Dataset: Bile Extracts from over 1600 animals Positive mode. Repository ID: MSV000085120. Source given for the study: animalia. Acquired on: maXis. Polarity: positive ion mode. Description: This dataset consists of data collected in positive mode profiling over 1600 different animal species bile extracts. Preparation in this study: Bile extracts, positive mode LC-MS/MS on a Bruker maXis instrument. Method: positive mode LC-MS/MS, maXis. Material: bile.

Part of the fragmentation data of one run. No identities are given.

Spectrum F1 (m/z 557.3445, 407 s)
m/e | Abund %
:--- | :---
279.194 | 54
280.196 | 5
301.140 | 100
302.141 | 19
303.151 | 2
463.212 | 3

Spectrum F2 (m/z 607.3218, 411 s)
m/e | Abund %
:--- | :---
200.950 | 9
216.916 | 5
245.079 | 16
246.078 | 6
279.189 | 17
301.092 | 5
301.138 | 64
302.151 | 22
313.281 | 6
329.096 | 8
329.171 | 100
330.175 | 26
331.223 | 6
333.223 | 8
348.192 | 8
349.052 | 5

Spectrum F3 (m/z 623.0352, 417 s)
m/e | Abund %
:--- | :---
125.990 | 6
245.939 | 7
269.939 | 6
274.928 | 7
287.946 | 6
289.940 | 8
291.937 | 7
301.135 | 8
329.958 | 5
331.954 | 12
351.958 | 6
352.950 | 4
353.959 | 5
393.974 | 23
395.976 | 5
413.971 | 13
415.976 | 13
416.957 | 5
455.987 | 23
457.977 | 7
475.995 | 24
477.990 | 40
478.975 | 5
540.007 | 100
541.013 | 12
557.927 | 5
558.023 | 33
623.034 | 82

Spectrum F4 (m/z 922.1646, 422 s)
m/e | Abund %
:--- | :---
184.074 | 2
301.042 | 3
301.139 | 100
302.147 | 11
303.153 | 3
472.217 | 2

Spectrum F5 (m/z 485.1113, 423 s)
m/e | Abund %
:--- | :---
95.089 | 1
157.099 | 1
161.131 | 1
167.034 | 1
184.071 | 1
225.047 | 2
226.060 | 1
227.037 | 1
227.068 | 1
277.207 | 1
300.044 | 1
301.054 | 1
375.174 | 1
407.332 | 1
485.111 | 100

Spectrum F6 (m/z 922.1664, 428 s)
m/e | Abund %
:--- | :---
184.056 | 3
301.062 | 4
301.138 | 100
302.138 | 16
303.145 | 3
394.891 | 3
446.884 | 3
455.841 | 3
643.991 | 3
727.490 | 3
788.367 | 3

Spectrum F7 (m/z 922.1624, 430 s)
m/e | Abund %
:--- | :---
135.014 | 4
184.072 | 6
200.952 | 8
301.081 | 7
301.141 | 100
302.117 | 5
302.146 | 15
303.157 | 5
304.978 | 4
310.931 | 5
342.150 | 4
355.182 | 4
378.914 | 5
446.918 | 4
643.992 | 5

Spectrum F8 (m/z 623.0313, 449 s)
m/e | Abund %
:--- | :---
125.988 | 4
184.070 | 7
204.974 | 4
269.938 | 7
287.947 | 5
289.948 | 8
290.927 | 7
291.944 | 8
329.962 | 4
331.951 | 14
351.948 | 10
352.943 | 5
393.976 | 18
395.972 | 8
396.939 | 4
413.976 | 15
415.972 | 14
455.988 | 22
457.969 | 5
475.995 | 25
477.990 | 39
478.989 | 7
540.007 | 100
541.006 | 12
558.018 | 28
559.012 | 7
602.025 | 4
623.031 | 79

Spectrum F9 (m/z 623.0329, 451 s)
m/e | Abund %
:--- | :---
125.994 | 6
204.967 | 8
269.934 | 10
274.932 | 8
289.940 | 11
290.931 | 7
291.942 | 6
329.953 | 6
331.957 | 20
333.950 | 8
349.971 | 7
351.955 | 9
352.952 | 7
353.958 | 7
373.959 | 7
393.967 | 30
395.968 | 9
413.978 | 20
415.980 | 20
455.989 | 29
457.978 | 12
475.991 | 27
477.003 | 7
477.994 | 52
540.006 | 100
541.010 | 11
558.016 | 48
623.030 | 93

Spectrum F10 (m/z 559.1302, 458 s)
m/e | Abund %
:--- | :---
223.058 | 1
225.054 | 1
285.009 | 1
301.057 | 1
559.130 | 100

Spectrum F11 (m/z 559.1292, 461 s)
m/e | Abund %
:--- | :---
135.002 | 1
203.063 | 1
216.944 | 1
225.052 | 2
226.934 | 1
240.124 | 1
250.218 | 1
301.148 | 1
305.012 | 1
390.367 | 1
559.129 | 100

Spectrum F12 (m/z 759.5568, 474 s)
m/e | Abund %
:--- | :---
104.101 | 3
146.967 | 3
146.985 | 5
158.957 | 4
184.073 | 100
185.076 | 5
200.924 | 5
200.953 | 4
204.094 | 5
216.927 | 13
218.917 | 4
226.952 | 7
232.909 | 4
286.968 | 6
310.914 | 3
352.892 | 3
354.789 | 3
354.940 | 5
576.398 | 4
576.495 | 24
577.414 | 3
577.496 | 11
579.494 | 3
600.495 | 2
700.479 | 8
701.479 | 4
759.566 | 5

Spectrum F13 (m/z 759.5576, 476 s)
m/e | Abund %
:--- | :---
124.970 | 3
139.057 | 3
146.985 | 3
158.966 | 4
184.032 | 3
184.073 | 100
185.072 | 8
186.078 | 3
200.954 | 9
204.084 | 6
205.097 | 4
216.924 | 5
226.952 | 13
237.227 | 3
310.938 | 3
352.905 | 5
410.891 | 2
420.831 | 3
422.954 | 2
552.762 | 3
576.391 | 4
576.499 | 35
577.485 | 9
700.409 | 3
700.500 | 7
701.481 | 2
702.738 | 2
757.440 | 3

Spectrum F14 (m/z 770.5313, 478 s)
m/e | Abund %
:--- | :---
158.953 | 4
184.074 | 36
200.954 | 7
226.923 | 7
226.951 | 25
234.207 | 3
294.934 | 4
297.946 | 3
329.238 | 5
362.937 | 8
406.744 | 3
430.829 | 3
430.911 | 4
594.343 | 3
594.386 | 3
594.508 | 100
595.428 | 8
595.513 | 29
596.476 | 4
596.512 | 9
598.498 | 3
638.405 | 3
770.530 | 63

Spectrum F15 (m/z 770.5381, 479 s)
m/e | Abund %
:--- | :---
146.984 | 2
151.059 | 3
184.032 | 4
184.070 | 43
200.953 | 6
226.942 | 16
294.939 | 3
329.243 | 8
359.219 | 3
362.917 | 3
401.312 | 2
430.820 | 3
461.268 | 3
514.402 | 3
515.461 | 3
576.500 | 4
594.347 | 5
594.385 | 6
594.510 | 100
595.513 | 32
596.515 | 10
597.483 | 3
637.340 | 3
640.408 | 3

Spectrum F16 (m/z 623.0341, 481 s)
m/e | Abund %
:--- | :---
125.989 | 7
245.936 | 7
248.981 | 6
267.942 | 8
269.942 | 6
287.948 | 11
289.943 | 12
311.957 | 6
329.957 | 7
331.950 | 17
351.957 | 15
353.951 | 8
393.970 | 30
395.974 | 6
413.974 | 15
415.971 | 20
455.991 | 19
456.992 | 6
457.989 | 9
475.993 | 23
476.981 | 7
477.990 | 35
478.994 | 5
540.002 | 100
541.014 | 10
558.018 | 33
559.027 | 7
623.030 | 100

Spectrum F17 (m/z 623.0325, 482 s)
m/e | Abund %
:--- | :---
226.946 | 5
268.985 | 6
287.944 | 7
288.943 | 7
289.943 | 11
290.930 | 6
291.937 | 7
292.921 | 6
329.961 | 9
331.956 | 16
336.955 | 6
351.964 | 15
353.957 | 6
373.963 | 7
391.979 | 9
393.969 | 26
395.974 | 7
413.973 | 12
415.974 | 15
455.986 | 21
457.973 | 7
475.996 | 32
477.988 | 49
540.005 | 100
541.006 | 15
558.015 | 45
559.022 | 8
623.033 | 99

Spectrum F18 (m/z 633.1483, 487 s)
m/e | Abund %
:--- | :---
223.062 | 1
226.954 | 1
357.068 | 1
633.148 | 100

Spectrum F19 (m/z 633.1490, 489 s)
m/e | Abund %
:--- | :---
158.965 | 1
226.951 | 2
355.076 | 1
357.068 | 1
633.148 | 100

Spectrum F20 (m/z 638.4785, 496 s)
m/e | Abund %
:--- | :---
148.930 | 3
158.961 | 7
165.018 | 4
174.953 | 5
184.886 | 3
200.951 | 5
226.959 | 14
246.974 | 4
264.269 | 8
301.139 | 100
302.143 | 28
303.141 | 5
368.874 | 4
368.893 | 5
635.048 | 5
635.153 | 18
636.127 | 16

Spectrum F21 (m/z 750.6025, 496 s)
m/e | Abund %
:--- | :---
158.968 | 3
184.068 | 14
188.999 | 3
189.021 | 5
216.927 | 6
226.951 | 6
260.896 | 4
301.137 | 7
303.149 | 3
310.310 | 3
310.923 | 3
311.310 | 4
327.080 | 3
352.912 | 7
384.822 | 3
413.262 | 100
414.174 | 3
414.260 | 16
415.270 | 4
416.886 | 3
431.250 | 3
472.845 | 3
476.856 | 3
489.811 | 3
520.862 | 3
539.458 | 3

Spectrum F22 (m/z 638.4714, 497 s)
m/e | Abund %
:--- | :---
158.963 | 6
184.892 | 5
200.951 | 8
226.950 | 14
232.909 | 6
246.949 | 4
250.256 | 5
264.279 | 4
301.043 | 3
301.139 | 100
302.138 | 21
310.925 | 4
364.853 | 4
448.895 | 4
635.320 | 3
636.146 | 11

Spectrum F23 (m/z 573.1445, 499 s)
m/e | Abund %
:--- | :---
134.986 | 5
158.963 | 10
178.059 | 5
192.004 | 5
200.935 | 8
226.947 | 6
285.303 | 6
299.122 | 6
310.945 | 5
426.299 | 5
477.187 | 5
573.142 | 100

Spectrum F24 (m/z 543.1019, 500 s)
m/e | Abund %
:--- | :---
128.958 | 6
135.004 | 7
165.927 | 5
184.888 | 13
200.951 | 77
252.882 | 10
256.209 | 5
256.268 | 7
257.269 | 5
260.953 | 6
283.258 | 5
311.299 | 8
320.875 | 5
540.537 | 8
541.483 | 5
543.095 | 100

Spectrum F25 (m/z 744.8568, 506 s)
m/e | Abund %
:--- | :---
134.995 | 9
158.966 | 9
174.950 | 9
184.073 | 56
200.955 | 100
216.921 | 10
226.954 | 23
232.905 | 5
320.864 | 5
334.845 | 6
336.852 | 6
336.930 | 43
338.893 | 10
361.331 | 6
378.880 | 5
378.915 | 5
404.919 | 6
452.851 | 6
514.886 | 5
677.488 | 5

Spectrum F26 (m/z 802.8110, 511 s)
m/e | Abund %
:--- | :---
146.971 | 2
158.964 | 8
174.954 | 2
184.073 | 100
185.076 | 4
200.949 | 13
216.936 | 3
226.945 | 14
258.904 | 2
268.947 | 4
270.974 | 2
336.931 | 3
394.878 | 2
404.927 | 2
405.977 | 2
430.896 | 3
621.437 | 3
741.488 | 2

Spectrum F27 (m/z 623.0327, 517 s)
m/e | Abund %
:--- | :---
158.964 | 13
200.951 | 8
216.931 | 7
226.952 | 21
287.942 | 7
289.940 | 11
291.935 | 8
331.934 | 8
331.957 | 8
351.980 | 9
353.939 | 7
354.952 | 9
373.966 | 9
393.971 | 26
395.969 | 7
413.979 | 16
415.981 | 15
455.992 | 25
475.926 | 7
475.985 | 18
477.953 | 17
477.987 | 41
493.995 | 8
540.010 | 100
541.005 | 14
557.954 | 7
558.022 | 34
623.029 | 97

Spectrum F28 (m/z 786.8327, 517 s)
m/e | Abund %
:--- | :---
98.968 | 2
125.000 | 2
135.001 | 3
146.979 | 4
158.967 | 3
174.954 | 13
184.073 | 100
184.888 | 3
185.081 | 4
200.948 | 7
216.920 | 4
226.950 | 9
242.938 | 9
244.977 | 3
252.859 | 2
310.930 | 12
320.858 | 4
326.927 | 2
330.890 | 2
378.786 | 3
378.909 | 9
446.895 | 6
447.904 | 3
514.803 | 2
534.849 | 2
556.871 | 2
783.579 | 3
784.623 | 2

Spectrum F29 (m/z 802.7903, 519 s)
m/e | Abund %
:--- | :---
134.999 | 4
158.967 | 8
184.072 | 100
185.075 | 8
186.076 | 4
200.953 | 26
226.951 | 23
259.933 | 3
294.944 | 3
310.925 | 4
326.912 | 4
336.823 | 3
336.931 | 5
352.830 | 3
353.232 | 3
362.909 | 7
378.917 | 4
394.880 | 3
462.862 | 4
531.867 | 3
672.474 | 3
695.738 | 3
698.775 | 3
740.477 | 4
800.604 | 4

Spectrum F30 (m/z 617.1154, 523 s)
m/e | Abund %
:--- | :---
107.955 | 2
135.000 | 2
158.955 | 2
206.890 | 3
216.922 | 5
291.949 | 2
326.923 | 2
617.116 | 100

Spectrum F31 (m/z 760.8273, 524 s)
m/e | Abund %
:--- | :---
158.965 | 23
184.072 | 100
185.078 | 10
200.949 | 19
216.923 | 25
218.914 | 5
226.949 | 59
227.950 | 5
242.956 | 6
284.800 | 9
284.938 | 10
301.141 | 30
336.932 | 5
352.821 | 6
352.906 | 23
353.933 | 6
362.921 | 9
420.790 | 5
420.818 | 6
437.201 | 5
560.217 | 7
608.797 | 5
696.269 | 5
742.564 | 6

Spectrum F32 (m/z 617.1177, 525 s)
m/e | Abund %
:--- | :---
145.083 | 1
158.963 | 1
176.075 | 1
184.890 | 1
200.952 | 1
201.152 | 1
208.887 | 1
214.922 | 1
216.923 | 2
216.956 | 2
218.916 | 2
224.053 | 1
226.942 | 1
285.020 | 1
299.038 | 1
336.120 | 1
357.030 | 1
455.984 | 2
477.968 | 2
539.998 | 2
617.117 | 100

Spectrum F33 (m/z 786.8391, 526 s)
m/e | Abund %
:--- | :---
124.999 | 8
158.960 | 13
174.955 | 16
184.070 | 100
185.070 | 7
200.954 | 27
218.919 | 4
226.948 | 26
242.942 | 18
245.886 | 4
310.923 | 20
312.968 | 4
320.865 | 9
378.914 | 25
388.849 | 4
446.896 | 5
514.887 | 8
598.879 | 4
645.462 | 6
784.602 | 5

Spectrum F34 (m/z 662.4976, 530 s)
m/e | Abund %
:--- | :---
135.004 | 5
158.963 | 13
164.996 | 5
184.890 | 5
185.889 | 7
185.909 | 4
200.950 | 30
218.916 | 5
226.957 | 12
242.947 | 5
252.880 | 30
254.973 | 4
284.803 | 5
320.865 | 8
324.895 | 7
388.855 | 4
482.761 | 5
592.464 | 5
594.398 | 5
594.506 | 100
595.508 | 23
596.513 | 8
596.552 | 7

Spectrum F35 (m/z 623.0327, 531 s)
m/e | Abund %
:--- | :---
158.962 | 15
185.953 | 10
200.933 | 11
216.922 | 14
226.952 | 27
243.946 | 9
247.939 | 12
269.933 | 9
290.012 | 10
290.929 | 18
311.300 | 11
329.949 | 9
331.951 | 21
333.961 | 10
351.967 | 14
393.963 | 36
395.958 | 15
413.982 | 14
415.976 | 19
455.979 | 23
475.981 | 21
477.990 | 41
540.005 | 84
540.964 | 11
541.015 | 22
558.022 | 34
602.018 | 12
623.038 | 100

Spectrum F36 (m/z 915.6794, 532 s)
m/e | Abund %
:--- | :---
158.965 | 5
171.005 | 2
174.955 | 2
184.075 | 3
200.952 | 12
216.925 | 5
226.949 | 13
227.954 | 2
310.931 | 3
329.170 | 13
330.168 | 2
336.918 | 7
337.934 | 2
342.879 | 2
344.025 | 2
368.892 | 3
378.810 | 2
378.870 | 2
378.920 | 3
386.906 | 2
404.908 | 4
420.887 | 2
437.866 | 2
469.327 | 100
470.332 | 19
471.313 | 4
594.472 | 2

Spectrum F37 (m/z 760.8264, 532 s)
m/e | Abund %
:--- | :---
95.088 | 7
158.958 | 15
174.957 | 6
184.073 | 67
184.888 | 8
185.077 | 5
200.930 | 5
200.959 | 17
216.924 | 43
218.917 | 20
226.952 | 100
227.949 | 7
281.964 | 6
334.139 | 5
336.925 | 6
352.777 | 6
352.802 | 11
352.903 | 22
354.894 | 9
362.924 | 6
420.884 | 6
421.873 | 5
485.359 | 8
560.264 | 5
594.520 | 6

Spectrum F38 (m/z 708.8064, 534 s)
m/e | Abund %
:--- | :---
158.963 | 18
174.910 | 4
184.075 | 7
200.903 | 4
200.951 | 100
203.057 | 4
226.952 | 23
232.916 | 8
242.850 | 9
242.936 | 5
244.979 | 7
279.186 | 4
294.951 | 5
310.844 | 7
310.919 | 11
336.879 | 4
336.921 | 11
446.817 | 5
528.461 | 5
569.442 | 4
572.737 | 4
576.791 | 4
707.117 | 7
707.163 | 9

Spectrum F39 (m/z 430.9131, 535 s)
m/e | Abund %
:--- | :---
158.963 | 100
161.012 | 6
163.112 | 6
165.088 | 13
177.080 | 6
177.135 | 5
184.880 | 9
186.102 | 6
205.124 | 5
207.014 | 5
226.951 | 45

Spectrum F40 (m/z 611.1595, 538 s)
m/e | Abund %
:--- | :---
135.003 | 7
158.951 | 3
158.966 | 4
174.960 | 2
200.952 | 80
213.002 | 3
226.041 | 2
226.940 | 4
227.880 | 2
252.850 | 3
268.938 | 2
270.945 | 3
270.974 | 2
312.229 | 2
336.913 | 3
404.923 | 3
544.229 | 2
608.487 | 2
609.325 | 2
611.162 | 100

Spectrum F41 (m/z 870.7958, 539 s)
m/e | Abund %
:--- | :---
135.001 | 7
158.963 | 13
184.069 | 7
185.080 | 8
187.034 | 6
200.914 | 8
200.952 | 33
216.921 | 7
218.916 | 5
226.949 | 100
270.978 | 8
294.935 | 11
336.933 | 9
360.044 | 5
362.928 | 23
394.840 | 6
394.895 | 17
396.868 | 10
404.916 | 5
420.884 | 5
430.906 | 6
446.906 | 5
462.771 | 5
472.907 | 5
498.896 | 6
532.831 | 5
544.251 | 5
598.789 | 5

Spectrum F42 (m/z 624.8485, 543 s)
m/e | Abund %
:--- | :---
158.961 | 5
200.955 | 4
216.922 | 10
218.921 | 5
224.881 | 2
226.955 | 10
284.810 | 3
311.287 | 2
331.943 | 3
340.351 | 5
393.952 | 3
413.972 | 3
415.972 | 3
455.996 | 3
475.992 | 2
477.982 | 7
539.927 | 3
540.010 | 15
541.013 | 6
557.973 | 4
558.015 | 4
621.901 | 5
622.027 | 100
622.933 | 2
622.996 | 8
623.040 | 14
623.163 | 2

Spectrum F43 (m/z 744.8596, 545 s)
m/e | Abund %
:--- | :---
120.009 | 3
134.998 | 9
158.960 | 9
176.062 | 3
184.072 | 7
200.951 | 100
226.953 | 29
268.916 | 3
270.967 | 8
286.166 | 3
294.935 | 5
335.867 | 3
336.926 | 28
337.911 | 3
360.300 | 3
371.159 | 3
404.918 | 10
449.164 | 3
536.979 | 3
544.197 | 3
544.222 | 4
557.901 | 3
743.207 | 3

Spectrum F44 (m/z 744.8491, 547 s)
m/e | Abund %
:--- | :---
98.060 | 3
134.990 | 3
158.958 | 3
162.062 | 3
174.953 | 4
191.061 | 3
200.952 | 100
202.954 | 4
216.926 | 15
218.910 | 6
226.909 | 5
226.952 | 33
233.073 | 3
242.840 | 3
242.939 | 3
252.882 | 3
270.983 | 6
336.782 | 3
336.926 | 34
337.939 | 3
338.962 | 3
368.867 | 3
373.230 | 3
404.902 | 8
420.898 | 4
472.874 | 3
472.911 | 4
743.322 | 3

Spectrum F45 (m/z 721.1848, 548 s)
m/e | Abund %
:--- | :---
158.962 | 7
162.048 | 2
174.956 | 8
175.035 | 3
184.844 | 2
184.888 | 3
190.919 | 3
200.951 | 22
216.918 | 5
226.914 | 3
226.948 | 25
242.856 | 3
242.909 | 2
242.943 | 4
244.984 | 6
299.104 | 2
310.835 | 4
310.889 | 4
310.926 | 9
336.928 | 5
378.886 | 4
378.915 | 8
394.896 | 3
472.848 | 3
688.990 | 2
701.497 | 2
721.185 | 100

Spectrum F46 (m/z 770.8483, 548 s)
m/e | Abund %
:--- | :---
158.965 | 21
174.950 | 3
184.071 | 4
200.929 | 4
200.956 | 13
216.912 | 5
226.952 | 100
227.950 | 6
228.963 | 3
294.853 | 3
294.902 | 3
294.935 | 6
310.924 | 3
336.918 | 5
362.835 | 4
362.911 | 8
370.893 | 3
430.835 | 2
430.916 | 10
436.879 | 3
513.381 | 4
710.499 | 3

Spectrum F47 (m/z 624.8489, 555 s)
m/e | Abund %
:--- | :---
158.963 | 20
200.922 | 2
200.953 | 8
216.925 | 10
218.923 | 8
226.950 | 21
289.946 | 3
301.142 | 4
302.111 | 2
311.287 | 6
331.954 | 4
333.953 | 3
336.939 | 3
341.376 | 2
349.060 | 3
353.918 | 3
393.972 | 6
395.950 | 3
415.974 | 2
455.983 | 4
475.986 | 2
477.987 | 4
540.003 | 15
541.020 | 4
558.004 | 10
560.242 | 2
622.025 | 100
623.031 | 28

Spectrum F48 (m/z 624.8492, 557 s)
m/e | Abund %
:--- | :---
158.966 | 17
174.956 | 2
200.952 | 8
216.891 | 3
216.922 | 14
218.917 | 6
226.951 | 22
227.954 | 2
269.933 | 3
311.296 | 4
331.949 | 2
340.360 | 6
351.959 | 4
393.968 | 5
413.975 | 3
415.978 | 5
455.975 | 5
475.993 | 3
477.968 | 3
478.000 | 3
540.000 | 13
541.013 | 4
558.017 | 7
621.884 | 4
621.917 | 4
622.028 | 100
622.571 | 2
623.030 | 14

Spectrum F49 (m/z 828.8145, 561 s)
m/e | Abund %
:--- | :---
158.943 | 5
158.964 | 22
184.086 | 5
200.954 | 24
208.076 | 4
216.922 | 37
218.919 | 8
226.908 | 7
226.952 | 100
244.985 | 4
270.978 | 8
283.960 | 4
294.946 | 11
301.135 | 5
310.927 | 4
336.928 | 4
352.878 | 8
352.903 | 13
354.891 | 14
362.928 | 15
378.830 | 4
420.892 | 12
422.939 | 7
430.912 | 7
431.890 | 5
472.804 | 4
488.775 | 4
490.872 | 5

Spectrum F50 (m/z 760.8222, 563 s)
m/e | Abund %
:--- | :---
158.932 | 4
158.964 | 32
184.077 | 6
200.953 | 18
213.147 | 4
216.891 | 11
216.921 | 54
218.919 | 18
219.059 | 6
226.950 | 100
227.942 | 7
227.957 | 8
268.947 | 4
270.967 | 4
336.897 | 5
336.931 | 5
352.884 | 11
354.876 | 4
354.893 | 5
362.899 | 6
362.931 | 10
408.830 | 4
420.804 | 5
420.889 | 8
422.889 | 6
430.899 | 4
488.717 | 4
556.962 | 4

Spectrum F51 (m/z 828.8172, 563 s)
m/e | Abund %
:--- | :---
158.955 | 15
161.975 | 4
184.072 | 5
200.952 | 17
216.926 | 47
218.899 | 6
218.924 | 7
226.952 | 100
227.961 | 10
284.907 | 8
288.913 | 4
294.945 | 9
310.921 | 5
336.922 | 12
352.893 | 37
354.891 | 7
362.933 | 13
420.882 | 22
421.878 | 5
421.905 | 8
422.894 | 6
430.908 | 6
488.876 | 7
547.853 | 5
556.881 | 5
561.515 | 6
624.837 | 5
625.200 | 5
